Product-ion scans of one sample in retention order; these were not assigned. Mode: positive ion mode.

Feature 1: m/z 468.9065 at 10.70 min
468.9042 / 100
338.2362 / 26
319.2639 / 25
356.2480 / 25
326.2377 / 17
282.2788 / 13
319.7656 / 13
308.2267 / 9
339.2389 / 9
328.2680 / 9
328.7676 / 6
344.2473 / 5
238.2541 / 5
357.2502 / 4
327.2400 / 4
320.2618 / 4
283.2838 / 3
309.2274 / 3
206.1397 / 3
300.2944 / 3
374.2550 / 2
358.2477 / 2
345.2475 / 2
312.2128 / 2
239.2547 / 2
362.2458 / 2
97.0983 / 2
342.2303 / 2

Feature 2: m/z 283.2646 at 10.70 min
283.2649 / 100
206.1226 / 11
198.2307 / 9
201.1386 / 8
241.2076 / 8
251.2124 / 8
163.9794 / 8
192.1087 / 8
99.0851 / 8
191.1637 / 7
268.2997 / 7
281.0970 / 7
159.1204 / 6
131.0809 / 5

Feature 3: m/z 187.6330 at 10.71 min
134.0926 / 100
97.9921 / 61
160.1110 / 43
179.1284 / 36
130.0144 / 35
154.0378 / 33
130.1234 / 33
145.9272 / 32
95.0869 / 27
123.0109 / 25
163.9412 / 25
128.9523 / 20
129.9736 / 19
178.9979 / 19

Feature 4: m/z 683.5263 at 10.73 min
338.2372 / 100
356.2460 / 87
683.5206 / 84
384.2404 / 61
386.2399 / 25
637.5172 / 25
357.2498 / 20
339.2427 / 18
638.5193 / 14
326.2369 / 11
374.2593 / 10
402.2446 / 10
380.2217 / 8
308.2326 / 8
322.2764 / 7
387.2362 / 7
639.5311 / 7
377.2564 / 7
292.3212 / 6
358.2513 / 6
375.2722 / 6
532.8834 / 6
324.1445 / 6
389.2600 / 6
356.3638 / 5
509.1315 / 5
530.8593 / 5
340.2559 / 5

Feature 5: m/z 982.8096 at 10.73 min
683.5233 / 100
384.2427 / 74
684.5257 / 45
338.2347 / 35
637.5162 / 26
385.2441 / 25
356.2445 / 23
402.2534 / 22
386.2445 / 12
685.5306 / 11
339.2424 / 10
358.2503 / 7
686.5101 / 7
689.2296 / 6
636.4849 / 6
638.5160 / 6
324.2126 / 6
619.5019 / 5
639.5237 / 5
375.2683 / 5
499.5804 / 5
383.2328 / 5
453.2323 / 5
541.8472 / 5
634.3228 / 5
688.5035 / 5
344.2473 / 5
269.9810 / 5

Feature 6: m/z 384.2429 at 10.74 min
384.2421 / 100
362.2671 / 45
308.2289 / 38
323.2759 / 30
356.2421 / 30
338.2345 / 29
326.2343 / 28
344.2480 / 27
324.2783 / 21
322.2723 / 19
284.1582 / 18
332.2517 / 14
382.2677 / 14
213.1148 / 13
340.2155 / 13
318.2014 / 13
362.2029 / 13
308.1898 / 13
314.2072 / 13
344.9267 / 13
323.1886 / 12
347.2405 / 12
348.2575 / 12
295.2206 / 12
311.1857 / 12
325.7338 / 12
330.2279 / 12
355.2260 / 11

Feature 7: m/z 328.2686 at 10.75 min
286.3215 / 100
326.2202 / 83
285.7303 / 55
294.2228 / 54
306.2502 / 53
319.2613 / 52
286.2890 / 48
285.2775 / 46
256.0710 / 44
326.3445 / 44
326.3733 / 41
300.2891 / 40
326.2942 / 40
260.0738 / 39
262.1254 / 38
270.2230 / 37
303.2797 / 37
147.1163 / 37
283.1157 / 37
167.9868 / 34
297.1007 / 33
287.3121 / 30
275.0139 / 29
187.1074 / 28
195.1214 / 28
311.3034 / 28
268.2669 / 26
168.0513 / 24

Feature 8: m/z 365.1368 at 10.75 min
322.2714 / 100
323.2714 / 39
365.1348 / 28
323.1968 / 20
321.2493 / 15
327.2296 / 15
328.2733 / 12
149.9550 / 12
313.2342 / 12
330.7382 / 12
112.9906 / 11
325.2214 / 11
333.2657 / 11
311.1665 / 11
352.2650 / 11
362.2575 / 11
203.1105 / 10
234.1477 / 10
298.2029 / 10
319.2742 / 10
268.1887 / 10
319.3964 / 10
324.1995 / 9
326.1740 / 9
98.9840 / 9
285.2191 / 9
184.0735 / 8
271.2872 / 8

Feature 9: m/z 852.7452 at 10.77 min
322.2704 / 100
553.4576 / 68
554.4588 / 43
323.2757 / 28
324.2811 / 13
553.5418 / 7
559.3254 / 7
545.1503 / 7
339.2323 / 7
315.0084 / 7
762.7606 / 6
135.0014 / 6
503.2523 / 6
582.2706 / 6
645.0084 / 6
666.2881 / 6
758.8412 / 6
424.8587 / 6
612.8885 / 6
247.2284 / 5
521.8507 / 5
554.2350 / 5
565.6739 / 5
401.2640 / 5
325.2956 / 5
549.5410 / 5
322.3482 / 5
549.4738 / 5

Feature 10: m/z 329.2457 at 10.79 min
327.2294 / 100
329.2443 / 98
286.3136 / 16
317.7411 / 13
257.1996 / 12
327.3381 / 12
159.0851 / 12
268.1496 / 11
111.0792 / 9
250.0653 / 9
322.7163 / 8
196.1151 / 8
240.1823 / 8
267.2639 / 8
294.7248 / 8
198.0792 / 8
282.2825 / 8
287.1854 / 8
109.1005 / 7
253.9893 / 7
284.2889 / 7
287.3119 / 7
311.3035 / 7
310.3105 / 7
286.0870 / 6
306.1109 / 6
142.0774 / 6
304.2856 / 6

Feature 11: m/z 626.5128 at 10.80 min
327.2290 / 100
329.2430 / 71
322.2705 / 69
623.0317 / 46
325.2134 / 33
328.2310 / 33
323.2728 / 26
624.0350 / 20
324.2762 / 17
330.2482 / 17
552.1490 / 9
326.2155 / 8
542.0091 / 8
568.1663 / 7
453.7831 / 6
547.1480 / 6
567.1564 / 6
318.9236 / 6
433.9893 / 6
622.0358 / 6
327.3664 / 5
495.1378 / 5
339.3386 / 5
456.9873 / 5
160.1134 / 5
183.1055 / 5
325.2738 / 5
556.1248 / 5

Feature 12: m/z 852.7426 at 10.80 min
322.2709 / 100
553.4559 / 76
554.4581 / 41
323.2759 / 40
555.4645 / 12
422.3764 / 8
327.2243 / 8
769.9061 / 8
324.2627 / 7
483.9532 / 6
549.4384 / 6
486.8909 / 6
641.8129 / 6
740.3214 / 6
385.2026 / 6
552.8724 / 6
720.7794 / 6
326.2154 / 6
850.6996 / 6
757.9862 / 6
323.1992 / 5
502.9353 / 5
579.7857 / 5
484.8949 / 5
673.1328 / 5
674.9670 / 5
549.2424 / 5
576.1160 / 5

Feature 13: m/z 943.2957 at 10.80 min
322.2709 / 100
323.2772 / 20
644.0139 / 14
941.6210 / 7
324.2770 / 6
325.2084 / 6
135.0060 / 5
647.1431 / 5
413.2481 / 4
375.8313 / 4
632.3342 / 4
636.1985 / 4
763.4698 / 4
377.3143 / 4
323.1920 / 4
388.1847 / 4
646.0200 / 4
683.8791 / 4
839.4413 / 4
398.8318 / 3
496.8926 / 3
508.8754 / 3
807.0434 / 3
384.2462 / 3
880.6435 / 3
565.1249 / 3
603.1818 / 3
644.0818 / 3

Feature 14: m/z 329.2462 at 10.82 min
329.2447 / 100
327.2278 / 41
250.0589 / 11
257.0751 / 11
271.2357 / 11
286.3394 / 8
121.1045 / 7
283.0654 / 7
268.1788 / 6
259.1245 / 6
315.1598 / 6
227.8803 / 6
288.2284 / 6
147.1120 / 6
180.9225 / 6
287.3101 / 6
286.3125 / 6
305.0949 / 6
310.3139 / 5
232.0390 / 5
269.2162 / 5
280.0732 / 5
255.9595 / 5
304.9003 / 5
245.0677 / 5
192.9092 / 5
186.1340 / 4
282.1921 / 4

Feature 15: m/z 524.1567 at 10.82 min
301.0498 / 100
319.0624 / 43
204.0863 / 24
302.0497 / 13
350.8582 / 12
327.2259 / 12
380.7820 / 12
304.9177 / 11
273.0733 / 11
173.0753 / 11
183.0085 / 10
321.0595 / 10
485.1681 / 9
249.0498 / 9
325.2057 / 9
514.2227 / 9
186.0363 / 9
274.0641 / 9
320.0640 / 8
484.3909 / 8
509.3198 / 8
328.2238 / 8
400.9011 / 8
128.1489 / 8
303.0600 / 8
329.2486 / 8
429.8448 / 8
184.8844 / 8

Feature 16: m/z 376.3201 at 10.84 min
376.3174 / 100
343.7299 / 6
346.8697 / 6
261.1596 / 5
279.2146 / 5
197.0526 / 5
353.1358 / 4
220.9696 / 4
351.8467 / 4
231.8723 / 4
159.9950 / 4
174.9339 / 4
134.9991 / 4
217.1639 / 4
305.9159 / 4
300.2787 / 3
355.2145 / 3
337.1534 / 3
357.2729 / 3
374.1393 / 3
292.0148 / 3
337.2009 / 3
297.8386 / 3
371.9906 / 3
302.2788 / 2
311.9041 / 2
274.8719 / 2
331.2088 / 2

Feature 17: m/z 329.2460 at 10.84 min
329.2437 / 100
327.2297 / 65
286.3097 / 49
271.2347 / 17
258.0589 / 12
319.0834 / 10
326.2258 / 10
134.9991 / 10
313.7274 / 9
265.2699 / 9
280.0732 / 9
292.2835 / 9
286.2754 / 8
267.0654 / 8
295.1383 / 7
297.1830 / 7
325.1376 / 7
296.0930 / 7
205.9395 / 7
142.0679 / 7
269.3011 / 6
285.0208 / 6
327.3555 / 6
250.0715 / 6
327.0423 / 5
147.9850 / 4
303.1306 / 4

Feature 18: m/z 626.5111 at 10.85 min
623.0287 / 100
322.2703 / 99
327.2273 / 72
329.2436 / 67
624.0247 / 31
328.2315 / 22
332.9547 / 21
325.2157 / 18
353.9516 / 18
312.9665 / 17
413.0012 / 17
190.8884 / 16
478.9922 / 16
345.2000 / 15
479.2841 / 15
552.1584 / 15
393.9818 / 15
555.1160 / 14
623.4623 / 14
555.1654 / 14
329.2920 / 14
351.9550 / 14
320.1295 / 14
125.9930 / 14
289.9474 / 14
293.9190 / 14
540.0092 / 14
553.1577 / 14

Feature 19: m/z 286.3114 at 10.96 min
286.3096 / 100
269.2286 / 16
145.1085 / 9
203.1729 / 9
125.0966 / 8
135.9813 / 8
253.1400 / 8
187.1182 / 8
131.1628 / 7
135.0800 / 7
218.0858 / 7
104.0670 / 7
237.8409 / 7
242.0705 / 7
243.1678 / 7
101.0299 / 7
131.0851 / 7
213.1615 / 7
248.1461 / 7
121.1001 / 6
188.9166 / 6
158.0651 / 6
203.1417 / 6
282.3058 / 6
156.0996 / 6
231.1698 / 6
250.9378 / 6
217.1669 / 6

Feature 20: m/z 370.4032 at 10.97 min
370.4033 / 100
327.2332 / 29
328.2396 / 21
329.2424 / 15
337.0767 / 13
161.1122 / 13
304.8934 / 12
368.2156 / 12
368.3979 / 12
265.9478 / 11
209.9573 / 11
358.0144 / 11
223.0632 / 11
227.2109 / 11
215.1713 / 10
243.9567 / 9
320.9847 / 9
161.1324 / 9
338.9977 / 9
156.0896 / 9
269.1346 / 9
230.2514 / 9
301.2831 / 9
338.2543 / 9
160.9884 / 9
360.6703 / 9
205.1178 / 9
329.2956 / 9

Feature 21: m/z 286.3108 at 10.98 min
286.3112 / 100
123.1180 / 9
163.1140 / 7
224.9099 / 7
268.3061 / 7
145.0979 / 7
174.1452 / 7
269.2327 / 6
121.1045 / 6
143.0922 / 6
284.3292 / 6
225.1607 / 6
173.1303 / 6
199.1142 / 6
271.2492 / 6
196.0900 / 6
149.1105 / 6
188.1487 / 6
171.1171 / 6
185.1308 / 6
205.1606 / 5
245.8535 / 5
219.1216 / 5
231.1789 / 5
244.2211 / 5
109.0652 / 5
147.1196 / 5
241.0993 / 4

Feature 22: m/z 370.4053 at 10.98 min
370.4022 / 100
327.2228 / 15
342.9594 / 11
157.0260 / 11
215.1772 / 11
230.2470 / 11
310.1984 / 11
326.3878 / 11
179.1815 / 11
312.2242 / 11
329.2444 / 10
333.9564 / 10
174.1846 / 10
202.2164 / 10
258.2764 / 10
191.1360 / 10
254.0211 / 9
287.2731 / 9
339.9952 / 9
198.1829 / 9
145.0965 / 9
309.9846 / 9
257.8800 / 8
294.0249 / 8
337.0110 / 8
173.1277 / 8
180.9538 / 8
312.3367 / 8

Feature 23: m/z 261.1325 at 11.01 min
261.1304 / 100
172.1157 / 14
153.8179 / 13
227.1269 / 11
189.1629 / 10
107.9664 / 10
186.8951 / 9
222.1843 / 8
243.2052 / 7
252.1499 / 7
91.0533 / 7
154.0031 / 7
212.9671 / 6

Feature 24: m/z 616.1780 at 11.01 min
315.2290 / 100
616.1719 / 54
557.1638 / 38
322.2722 / 23
558.1637 / 23
168.1003 / 17
385.2651 / 16
325.2310 / 16
286.2587 / 15
345.2482 / 15
477.0605 / 15
359.2318 / 14
316.2372 / 14
178.9631 / 14
317.2535 / 13
372.2825 / 13
571.2670 / 13
258.0974 / 13
313.2800 / 13
427.2619 / 13
314.3024 / 12
442.8987 / 12
503.2434 / 12
542.6719 / 12
549.2751 / 12
559.1608 / 12
296.8915 / 12
384.8356 / 12

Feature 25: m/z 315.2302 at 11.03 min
315.2272 / 100
273.1917 / 11
159.0876 / 11
250.9630 / 11
175.1472 / 11
130.9145 / 11
275.0864 / 10
131.0876 / 9
265.2537 / 9
149.0570 / 9
163.1419 / 9
179.9762 / 9
269.3109 / 9
313.2200 / 8
201.1299 / 8
202.8949 / 8
255.1991 / 8
250.9346 / 7
290.8087 / 7
293.1859 / 6
313.1778 / 6
313.2764 / 6
198.9148 / 5
258.9484 / 5

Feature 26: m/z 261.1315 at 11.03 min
261.1307 / 100
115.9631 / 11
176.9401 / 10
203.1445 / 10
256.1347 / 10
259.2816 / 9
147.0013 / 8
197.9028 / 8
243.2020 / 8
259.1630 / 8
180.9092 / 7
183.9925 / 7
259.0862 / 7
244.1495 / 6
245.1207 / 6

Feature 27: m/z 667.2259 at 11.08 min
345.1070 / 100
346.1089 / 17
156.1381 / 11
347.1038 / 8

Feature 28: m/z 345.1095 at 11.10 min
345.1075 / 100
156.1377 / 23
157.1407 / 3
303.2278 / 1
343.2211 / 1
153.1252 / 1
136.9764 / 1
294.7249 / 1
239.1472 / 1
333.7237 / 1
104.0548 / 1
165.9763 / 1
334.0910 / 1
95.0869 / 1
100.0737 / 1
184.0736 / 1
171.1120 / 1
189.9795 / 1
159.0249 / 1
100.1099 / 1
219.8971 / 1
188.0123 / 1
335.1431 / 1
199.0412 / 1
271.1431 / 1
312.7364 / 1
141.0238 / 1
275.2186 / 1

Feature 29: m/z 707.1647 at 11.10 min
184.0706 / 100
707.1605 / 85
156.1361 / 85
705.5869 / 43
403.0650 / 39
704.5674 / 35
563.5554 / 34
383.2233 / 34
401.9341 / 29
602.0339 / 27
186.0787 / 27
357.0399 / 26
405.0643 / 26
383.1665 / 26
705.4442 / 26
450.9007 / 25
540.2408 / 25
643.9476 / 25
185.9088 / 25
263.9298 / 25
703.5812 / 24
385.2305 / 24
564.5437 / 24
345.1206 / 23
172.1210 / 22
327.0965 / 22
227.2110 / 21
668.7770 / 21

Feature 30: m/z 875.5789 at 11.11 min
345.1086 / 100
346.1126 / 35
550.0408 / 15
553.4589 / 13
156.1351 / 13
591.1260 / 12
173.1251 / 12
556.1014 / 11
288.0326 / 11
592.1384 / 10
376.9626 / 10
347.1029 / 8
363.1137 / 8
458.9018 / 8
625.0837 / 8
522.9471 / 7
586.9046 / 7
699.0081 / 7
831.1418 / 7
872.9886 / 7
400.9970 / 7
408.9548 / 7
549.3592 / 7
309.2773 / 6
292.0966 / 6
440.9032 / 6
611.0966 / 6
386.1329 / 6

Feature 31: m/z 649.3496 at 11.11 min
345.1074 / 100
346.1112 / 22
327.2333 / 19
329.2440 / 18
156.1378 / 17
347.1005 / 15
328.2352 / 7
330.2448 / 6
135.0061 / 6
497.6783 / 6
241.0066 / 6
618.3351 / 6
324.2046 / 5
461.2283 / 5
203.9026 / 5
315.0085 / 5
326.2404 / 5
559.2079 / 5
157.1407 / 5
332.9316 / 5
348.0941 / 5
326.2080 / 5
407.0855 / 5
326.9273 / 5
101.0760 / 5
362.3051 / 5
322.2697 / 4
255.1770 / 4

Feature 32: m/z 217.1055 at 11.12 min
217.1044 / 100
158.1126 / 9
187.0829 / 9
204.1528 / 9
133.9283 / 6
173.1302 / 6
164.1935 / 6
185.0415 / 4

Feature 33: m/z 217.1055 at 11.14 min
217.1040 / 100
121.1001 / 11
146.9724 / 10
165.0054 / 9
213.0804 / 9
201.1243 / 8
184.1033 / 8

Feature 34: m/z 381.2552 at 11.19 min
381.2523 / 100
361.0333 / 15
341.0198 / 14
205.1606 / 14
312.3015 / 13
313.2272 / 13
245.0460 / 13
341.2053 / 13
379.1450 / 13
204.0902 / 13
323.9295 / 12
263.2350 / 12
338.2141 / 12
156.0250 / 12
322.1410 / 11
341.1705 / 11
313.3469 / 11
365.2848 / 11
379.2891 / 11
183.0651 / 10
317.1844 / 10
186.1313 / 10
340.2278 / 10
154.9356 / 10
198.1269 / 10
313.1990 / 10
323.1937 / 10
156.9461 / 9

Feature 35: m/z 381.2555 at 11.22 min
381.2557 / 100
187.0421 / 16
133.9698 / 15
340.1457 / 14
273.9489 / 14
111.1157 / 13
311.2052 / 13
337.0476 / 12
322.2697 / 12
343.2277 / 12
369.0143 / 12
379.2799 / 12
335.2086 / 12
379.1683 / 11
271.2316 / 11
323.2708 / 11
244.9774 / 10
274.0445 / 10
373.4431 / 10
180.1739 / 10
242.0551 / 10
340.9500 / 10
341.1953 / 10
345.2076 / 10
267.2704 / 10
135.0038 / 10
269.8633 / 10
326.1541 / 10

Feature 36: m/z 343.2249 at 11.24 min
343.2236 / 100
285.2227 / 18
309.9917 / 15
125.0054 / 14
239.9820 / 14
158.9296 / 14
194.0998 / 13
319.1690 / 13
304.2674 / 13
156.1373 / 12
163.0711 / 12
273.1752 / 12
113.9638 / 11
197.1337 / 11
275.1823 / 11
165.0847 / 10
330.2391 / 10
286.3026 / 10
130.9282 / 9
188.9139 / 9
274.1781 / 9
301.1763 / 9
159.1203 / 9
338.9906 / 9
341.2111 / 8
254.0687 / 8
200.1997 / 8
269.0597 / 7

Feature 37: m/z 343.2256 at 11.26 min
343.2234 / 100
304.2634 / 19
127.0205 / 9
168.0075 / 9
139.1324 / 9
335.1614 / 8
253.0705 / 8
305.1821 / 8
330.1848 / 8
309.2388 / 8
200.9143 / 7
285.1622 / 7
271.2480 / 6
301.2073 / 6
320.9813 / 6
150.1257 / 5
256.2686 / 5
310.3072 / 5
184.0628 / 5
300.2893 / 5
301.1762 / 5
185.9984 / 5
305.2655 / 5
173.1329 / 4
341.2625 / 4
261.0826 / 4
156.1395 / 4
286.3026 / 4

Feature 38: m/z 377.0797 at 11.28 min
377.0772 / 100
375.3040 / 23
172.1106 / 18
264.1691 / 9
339.2325 / 9
313.2097 / 9
272.2060 / 9
331.9157 / 9
374.1396 / 9
335.9233 / 8
369.0182 / 8
213.0863 / 8
136.9299 / 7
223.1376 / 7
374.2988 / 7
166.0938 / 6
248.9306 / 6
354.1953 / 6
177.0964 / 6
337.9983 / 6
156.1381 / 6
333.8874 / 6
233.1531 / 6
208.0154 / 5
314.9838 / 5
263.0705 / 5
358.1201 / 5
237.9976 / 5

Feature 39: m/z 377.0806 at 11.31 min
377.0773 / 100
375.3048 / 9
374.3044 / 5
346.1994 / 4
213.0340 / 4
233.9104 / 4
335.2307 / 4
341.2038 / 4
118.0449 / 4
107.0811 / 4
264.8230 / 4
309.2074 / 4
114.9837 / 4
121.0542 / 4
352.2055 / 3
156.1371 / 3
209.1479 / 3
275.0966 / 3
344.3282 / 3
200.9466 / 3
187.0803 / 3
296.1994 / 3
242.0056 / 3
275.9356 / 3
298.1996 / 3
303.1205 / 3
339.2105 / 3
265.2474 / 3

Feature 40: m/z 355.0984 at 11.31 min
156.1377 / 100
355.0949 / 27
184.0722 / 21
336.2972 / 17
313.2837 / 16
331.2990 / 13
327.0066 / 12
149.1373 / 11
317.2803 / 11
156.1668 / 11
157.1400 / 11
318.7496 / 11
335.1869 / 11
353.2483 / 11
335.1447 / 10
335.2962 / 10
278.2446 / 10
310.3118 / 10
321.7520 / 10
156.8864 / 10
160.1110 / 10
264.2598 / 10
312.2278 / 10
97.9650 / 9
158.1453 / 9
109.0985 / 9
207.1266 / 9
266.1460 / 8

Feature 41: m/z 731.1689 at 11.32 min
377.0798 / 100
184.0724 / 26
589.5557 / 16
379.0702 / 13
375.3099 / 11
421.3397 / 11
378.0776 / 10
374.3036 / 9
466.3329 / 7
362.9078 / 7
508.4179 / 7
522.5332 / 7
637.9068 / 6
381.0969 / 6
158.9647 / 5
696.0071 / 5
307.2891 / 5
97.1002 / 5
178.1202 / 5
588.9363 / 5
644.6853 / 5
134.9969 / 5
308.2976 / 5
342.1492 / 5
620.8667 / 5
642.1259 / 5
728.5721 / 5
614.8563 / 5

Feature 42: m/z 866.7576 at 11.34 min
336.2869 / 100
553.4582 / 80
554.4605 / 36
337.2893 / 34
555.4659 / 8
559.5234 / 6
250.0749 / 6
524.8375 / 6
306.0623 / 6
491.3056 / 5
355.9615 / 5
436.9214 / 5
592.8305 / 5
750.9567 / 5
866.7552 / 5
724.9426 / 5
338.2849 / 5
550.9604 / 5
235.9235 / 5
646.6371 / 5
494.3276 / 5
280.8933 / 5
288.0901 / 5
458.2669 / 5
801.3323 / 5
335.1286 / 4
584.3184 / 4
705.4158 / 4

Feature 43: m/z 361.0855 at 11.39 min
172.1156 / 100
116.0521 / 18
361.0839 / 11
173.1186 / 9
184.0790 / 7
120.9841 / 5
117.0549 / 4
147.9972 / 4
339.1884 / 4
321.1773 / 4
254.2431 / 4
280.2932 / 4
226.9440 / 4
205.1891 / 4
191.0672 / 4
286.2116 / 4
218.1946 / 3
191.0260 / 3
215.1772 / 3
317.2483 / 3
174.1117 / 3
255.2087 / 3
297.1248 / 3
265.9413 / 3
258.9229 / 3
171.9539 / 3
276.9414 / 3
304.0323 / 3

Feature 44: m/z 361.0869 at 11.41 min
172.1152 / 100
116.0527 / 21
173.1177 / 13
361.0820 / 6
184.0722 / 3
117.0537 / 2
226.9469 / 2

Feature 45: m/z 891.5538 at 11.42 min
361.0829 / 100
172.1144 / 62
553.4581 / 43
554.4624 / 22
362.0848 / 17
116.0544 / 16
211.0371 / 11
555.4582 / 11
363.0725 / 10
365.0906 / 10
282.0483 / 9
265.1272 / 9
825.6422 / 9
766.4968 / 8
484.0229 / 8
552.8394 / 8
556.1902 / 8
216.9146 / 8
555.4910 / 8
678.8501 / 8
888.5510 / 8
173.1150 / 8
174.1126 / 7
364.0749 / 7
777.6228 / 7
446.1335 / 7
483.8785 / 7
158.9620 / 7

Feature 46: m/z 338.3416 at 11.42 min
172.1153 / 100
116.0524 / 18
173.1178 / 11
174.1106 / 3

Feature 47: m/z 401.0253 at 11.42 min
172.1146 / 100
361.0828 / 60
362.0880 / 19
332.9422 / 16
116.0543 / 13
357.9879 / 13
398.7919 / 12
371.2309 / 10
379.2494 / 9
184.0815 / 9
399.3714 / 9
111.0779 / 9
124.9986 / 9
199.1506 / 9
392.2652 / 9
117.0565 / 8
314.9976 / 8
351.1676 / 8
283.2528 / 8
379.1022 / 8
173.1200 / 8
363.0836 / 8
174.1214 / 7
185.9521 / 7
399.2975 / 7
207.1178 / 7
335.2412 / 7
339.2358 / 7

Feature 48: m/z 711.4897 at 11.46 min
367.2384 / 100
368.2411 / 25
172.1134 / 12
369.2360 / 9
711.4846 / 6
156.1391 / 5
377.0558 / 4
116.0504 / 2
173.1180 / 2

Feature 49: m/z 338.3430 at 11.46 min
172.1141 / 100
116.0519 / 31
174.1104 / 12
173.1167 / 11
183.0489 / 5
302.1923 / 5
275.1129 / 4
291.2162 / 4
336.2809 / 4
292.0454 / 3
297.2120 / 3
328.7180 / 3
192.9535 / 3
117.0586 / 3
278.2345 / 3
280.9632 / 3
166.9411 / 3
320.9026 / 3
278.2577 / 3
240.2254 / 3
297.3340 / 3
187.0066 / 2
242.0457 / 2
260.0705 / 2

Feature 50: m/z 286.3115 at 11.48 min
286.3094 / 100
244.1806 / 14
149.1032 / 12
161.0970 / 11
268.2148 / 11
203.1360 / 9
170.1106 / 9
270.2296 / 9
137.0952 / 9
226.2460 / 9
135.0777 / 8
171.1250 / 8
210.9679 / 8
135.1147 / 8
228.0697 / 8
187.0910 / 8
213.1734 / 8
156.1369 / 8
131.0854 / 8
269.2302 / 8
171.0860 / 7
201.1695 / 7
220.9312 / 7
109.1005 / 7
159.1152 / 7
183.0759 / 7
173.1410 / 7
145.0989 / 7

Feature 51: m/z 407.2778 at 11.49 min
367.2370 / 100
407.2759 / 44
172.1172 / 14
184.0748 / 14
264.2689 / 13
368.2397 / 12
295.0119 / 10
362.9417 / 9
388.1965 / 8
246.9000 / 8
387.0563 / 8
388.2867 / 8
348.8705 / 8
328.2636 / 7
364.2661 / 7
241.1549 / 7
259.2400 / 7
369.2346 / 7
150.1329 / 6
156.1419 / 6
322.2661 / 6
326.8337 / 6
349.8376 / 6
391.2177 / 6
405.3687 / 6
339.2287 / 6
163.0733 / 6
300.0306 / 6

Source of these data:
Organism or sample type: Actinomyces odontolyticus
Acquired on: maXis
Sample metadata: material: biofilm extract
Study: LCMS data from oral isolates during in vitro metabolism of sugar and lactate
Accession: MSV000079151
